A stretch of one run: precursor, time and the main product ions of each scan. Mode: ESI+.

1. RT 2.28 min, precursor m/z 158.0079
strong (>30%): 142.9923 125.0076 106.9974 97.0140 79.0042
medium (5-30%): 124.9824 107.0407 96.0141 94.9968 90.9521

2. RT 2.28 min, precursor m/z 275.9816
strong (>30%): 252.9631 234.9565
medium (5-30%): 235.9559 216.9445 203.9418 198.9346 183.9147 120.0841 110.0773 84.0506

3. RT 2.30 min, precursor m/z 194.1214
strong (>30%): 194.1203 135.0493 107.0558
medium (5-30%): 150.1087 139.0129 136.0557 135.0246 118.9665 106.9638 105.0505

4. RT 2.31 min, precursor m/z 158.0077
strong (>30%): 142.9908 125.0115 106.9958 97.0142 79.0036
medium (5-30%): 150.9743 146.9726 143.9920 133.9842 124.9793

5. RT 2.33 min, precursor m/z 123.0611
strong (>30%): 123.0606 80.0577
medium (5-30%): 120.0901 106.0357 99.0077 97.0135 96.0479 79.0615 79.0262 78.0399

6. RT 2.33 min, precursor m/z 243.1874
strong (>30%): 102.0969 86.1034 85.0356 84.0859 81.0762 79.0609
medium (5-30%): 128.1219 119.0863 110.0717 95.0682

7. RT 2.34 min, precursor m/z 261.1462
strong (>30%): 120.0877 86.1043 84.0883 84.0519
medium (5-30%): 230.0920 185.0213 146.0640 133.9844 121.0932 103.9998

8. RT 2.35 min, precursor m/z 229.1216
strong (>30%): 84.0518
medium (5-30%): 183.1186 172.1049 159.0959 147.0043 131.9770 129.1114 118.9485 86.1053 85.0542

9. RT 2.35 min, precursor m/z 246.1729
strong (>30%): 85.0354
medium (5-30%): 246.1736 234.9522 129.0837 120.0882 110.0797 103.0596 86.1028 84.0872 82.0683

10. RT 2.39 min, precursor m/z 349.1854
strong (>30%): 349.1840 110.0766 86.1025 84.0873 84.0523
medium (5-30%): 129.1073 120.0875 116.0749 88.0444 85.0900

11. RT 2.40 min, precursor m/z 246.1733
strong (>30%): 85.0357
medium (5-30%): 246.1709 86.1036 86.0385 84.0887
weak (<5%): 187.1013 144.1063 95.0651 85.0720 84.0517

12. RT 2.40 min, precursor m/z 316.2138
strong (>30%): 102.0977 84.0877 81.0762
medium (5-30%): 316.2137 128.1118 123.1212 120.0841 110.0773 86.1029 84.0520

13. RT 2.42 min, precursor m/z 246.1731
strong (>30%): 85.0351
medium (5-30%): 246.1723 86.1032 86.0393 84.0876
weak (<5%): 131.0659 130.0899 105.0524 100.0242 79.0526

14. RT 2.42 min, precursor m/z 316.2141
strong (>30%): 102.0978 84.0878 81.0766
medium (5-30%): 128.1119 123.1253 120.0847 115.0458 110.0779 84.0515 79.0630

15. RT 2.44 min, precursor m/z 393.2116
strong (>30%): 393.2117 84.0873
medium (5-30%): 201.1250 120.0859 110.0778 91.0606 86.1042 84.0515
weak (<5%): 127.0918 105.0486

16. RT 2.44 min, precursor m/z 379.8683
strong (>30%): 129.1074 120.0865 110.0767 103.0609 86.1037 84.0885 84.0518
medium (5-30%): 136.0809 121.0901 104.0593

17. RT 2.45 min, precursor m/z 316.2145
strong (>30%): 102.0980 91.0607 86.1046 84.0878
medium (5-30%): 145.0682 143.0875 123.1235 120.0861 110.0772 87.0490

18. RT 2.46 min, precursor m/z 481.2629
strong (>30%): 481.2614 84.0878
medium (5-30%): 129.1070 120.0869 110.0765 91.0599 86.1034 84.0519
weak (<5%): 125.0058 88.0440

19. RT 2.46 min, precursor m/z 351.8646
strong (>30%): 262.1395 230.1676 110.0781 95.0675 86.1033
medium (5-30%): 185.0945 145.0522 136.1187 120.0871 83.0685

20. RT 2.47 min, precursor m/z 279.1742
strong (>30%): 120.0865 86.1034
medium (5-30%): 236.9561 103.0621 96.9890 91.0614 88.0273 84.0871 84.0517 81.0797

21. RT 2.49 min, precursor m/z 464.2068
strong (>30%): 308.0957 179.0532 139.1172 120.0865 86.1041 84.0878 84.0528 83.0568 76.0289
medium (5-30%): 129.1076

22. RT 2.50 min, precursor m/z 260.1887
strong (>30%): 85.0356
medium (5-30%): 260.1888 144.1078 139.1199 129.0832 102.1001 97.9936 86.0379 84.0869 83.0572

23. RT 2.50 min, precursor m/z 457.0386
strong (>30%): 281.0077 235.0010 177.0152 86.1045 84.0873
medium (5-30%): 282.0084 236.0054 193.9759 110.0778 84.0515

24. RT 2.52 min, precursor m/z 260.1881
strong (>30%): 85.0356
medium (5-30%): 254.9612 201.1195 152.9593 145.0267 139.1167 93.0744 86.0125 84.0878 83.0558

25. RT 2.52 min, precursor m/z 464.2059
strong (>30%): 308.0936 139.1178 86.1014 84.0516 83.0557 81.0778 76.0294
medium (5-30%): 162.0278 120.0881 84.0875

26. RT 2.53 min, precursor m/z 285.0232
strong (>30%): 108.0505 92.0565
medium (5-30%): 285.0259 156.0164 130.0222 110.0666 109.0536 93.0605 80.0572
weak (<5%): 120.0606

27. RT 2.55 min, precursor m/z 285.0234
strong (>30%): 156.0164 108.0502 92.0565
medium (5-30%): 285.0260 130.0222 110.0666 80.0577
weak (<5%): 120.0634 109.0537 93.0567

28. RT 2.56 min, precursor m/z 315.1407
strong (>30%): 170.0318 124.0260
medium (5-30%): 226.0930 180.0896 172.0435 142.0387 125.0348 113.0099 112.0280 105.0494

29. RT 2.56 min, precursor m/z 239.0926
strong (>30%): 120.0866
medium (5-30%): 192.1036 168.9217 162.0629 146.0472 129.0554 113.0242 103.0622 102.9699 84.0772

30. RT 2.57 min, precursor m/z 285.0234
strong (>30%): 108.0504 92.0564
medium (5-30%): 285.0266 156.0166 130.0228 120.0619 110.0655 109.0538 93.0598 80.0571

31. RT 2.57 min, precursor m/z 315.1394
strong (>30%): 170.0319
medium (5-30%): 178.0923 171.0350 142.0372 124.0285 120.0150 112.0259 103.0613 91.0606 81.0410

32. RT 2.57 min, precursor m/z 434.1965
strong (>30%): 159.0887 84.0517
medium (5-30%): 202.1268 179.0532 141.0781 130.0555 116.0238 109.1102 84.0874 76.0294

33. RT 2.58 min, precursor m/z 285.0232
strong (>30%): 108.0504 92.0561
medium (5-30%): 156.0163 130.0216 110.0662 93.0595 80.0569
weak (<5%): 132.0191 111.0702 109.0538

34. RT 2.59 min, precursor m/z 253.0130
strong (>30%): 177.0154
medium (5-30%): 235.9559 207.9907 198.9975 183.0244 173.9360 164.0215 163.0590 159.0095 124.9993

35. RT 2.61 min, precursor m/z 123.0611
strong (>30%): 123.0613 80.0573
medium (5-30%): 119.9588 106.0532 101.9527 97.0144 96.0517 82.9931 78.0443 76.0064

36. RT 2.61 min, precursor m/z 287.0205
strong (>30%): 108.0506 92.0562
medium (5-30%): 285.0249 156.0162 130.0228 110.0671 85.0352 80.0560
weak (<5%): 158.0108 120.0601

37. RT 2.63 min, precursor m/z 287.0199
strong (>30%): 108.0506 92.0560
medium (5-30%): 238.9988 158.0127 157.0154 156.0200 155.0080 110.0691 93.0603 80.0538

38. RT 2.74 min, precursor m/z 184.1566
strong (>30%): 156.1425 85.0729
medium (5-30%): 159.9785 142.9873 139.0908 118.9470 113.9676 101.0980 100.0823 82.0734

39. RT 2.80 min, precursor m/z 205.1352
strong (>30%): 205.1349 178.1229
medium (5-30%): 170.9630 134.0022 124.9985 114.0189 102.9741 84.9694 84.9535 79.0608

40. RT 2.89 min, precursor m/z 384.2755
strong (>30%): 384.2748 85.0362
medium (5-30%): 217.0728 205.1357 154.0923 144.1024 125.0150 121.1081 91.0609 79.0664

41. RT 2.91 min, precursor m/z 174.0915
strong (>30%): 122.0240 95.0153
medium (5-30%): 171.0066 163.9664 159.0226 151.0777 130.0529 104.0125 99.0121 77.0077

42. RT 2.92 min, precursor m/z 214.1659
strong (>30%): 102.9762 84.9666 79.0287
medium (5-30%): 137.1110 119.0927 113.0228 95.0618 80.0589 77.0135 75.0372

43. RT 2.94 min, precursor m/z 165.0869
strong (>30%): 84.9670
medium (5-30%): 152.9946 150.9853 120.9877 109.0093 102.9780 95.0159 93.9396 83.0450 77.0044

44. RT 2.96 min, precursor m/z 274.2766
strong (>30%): 274.2786
medium (5-30%): 256.2649 252.9618 234.9556 113.0037 102.0964 88.0832
weak (<5%): 167.0806 150.9851 106.0949

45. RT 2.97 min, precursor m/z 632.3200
strong (>30%): 307.2337 293.2167 193.1279 184.0729 109.1079 104.1141 84.0535 83.0564 81.0777 81.0416

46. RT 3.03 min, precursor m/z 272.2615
strong (>30%): 254.2496 224.2404 82.0721 79.0621
medium (5-30%): 255.2558 109.1059 95.0937 93.0781 83.0936 81.0627

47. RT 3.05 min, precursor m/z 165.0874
strong (>30%): 102.9765 84.9668
medium (5-30%): 123.0488 116.0363 104.0166 103.0135 102.0235 95.0173 87.0096 86.0120

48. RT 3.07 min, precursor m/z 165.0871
strong (>30%): 84.9667
medium (5-30%): 151.0798 150.9810 142.9895 124.0951 105.0576 102.9767 96.0153 95.0138 86.0096

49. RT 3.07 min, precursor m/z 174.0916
strong (>30%): 95.0162
medium (5-30%): 152.9890 134.1121 131.9960 115.0585 104.0135 86.0101 85.9959 84.0880 79.0028

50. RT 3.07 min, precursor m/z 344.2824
strong (>30%): 85.0357
medium (5-30%): 344.2783 240.2332 171.0176 155.0250 84.0869
weak (<5%): 320.1433 144.1070 91.0612 86.0386

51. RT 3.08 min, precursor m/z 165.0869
strong (>30%): 95.0157 84.9669
medium (5-30%): 152.9968 142.0705 120.9880 120.0828 102.9758 100.9470 86.0116 77.0050

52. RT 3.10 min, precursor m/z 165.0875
strong (>30%): 95.0150 86.0109 84.9662
medium (5-30%): 159.0187 152.9970 142.9886 124.0928 104.0201 102.9764 79.0283

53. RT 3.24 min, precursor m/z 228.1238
strong (>30%): 217.1176 194.0741 176.0623
medium (5-30%): 226.1244 218.0707 209.1026 209.0269 200.0656 192.0946 158.0543

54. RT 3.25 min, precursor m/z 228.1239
strong (>30%): 217.1187 194.0754 176.0647 158.0513
medium (5-30%): 226.1210 218.0751 217.0580 199.0508 192.0960 189.0877

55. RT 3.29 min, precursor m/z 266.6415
strong (>30%): 190.9664 172.9580 154.9462 136.9366 125.0058 86.1036
medium (5-30%): 228.9812 217.9843 184.0775 118.9260

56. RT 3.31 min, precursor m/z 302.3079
strong (>30%): 91.0610
medium (5-30%): 284.2972 212.2418 92.0635
weak (<5%): 302.3065 282.2791 266.2855 254.2870 184.0758 81.0769

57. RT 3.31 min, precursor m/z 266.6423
strong (>30%): 216.9823 190.9662 184.0789 180.9615 172.9574 154.9474 136.9361 118.9255 104.1134 86.1029

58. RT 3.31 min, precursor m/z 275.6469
strong (>30%): 258.0428 190.9635 184.0782 172.9571 131.0078 125.0057 104.1132 86.1037 79.0611
medium (5-30%): 118.9268

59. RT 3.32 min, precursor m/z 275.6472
strong (>30%): 216.9812 184.0778 172.9550 154.9468 131.0063 125.0044 104.1141 86.1040
medium (5-30%): 198.9747 190.9645

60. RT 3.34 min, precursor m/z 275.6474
strong (>30%): 190.9652 184.0786 172.9583 154.9462 125.0076 104.1141 102.0960 86.1035 81.0762 79.0607

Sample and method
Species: Mus musculus
Mass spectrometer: impact
Study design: Mouse ears were infected intradermally with Leishmania major or left uninfected, and tissue from the lesion center and the surrounding edge was collected 8 weeks later. The study asks how infection changes host tissue metabolite profiles, mainly glycerophosphocholines.
Material: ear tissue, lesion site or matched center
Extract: aqueous (50% methanol)
Treatment: uninfected control
Time: 8 weeks post-infection
Project: Leishmania major ear infection Apr 2017
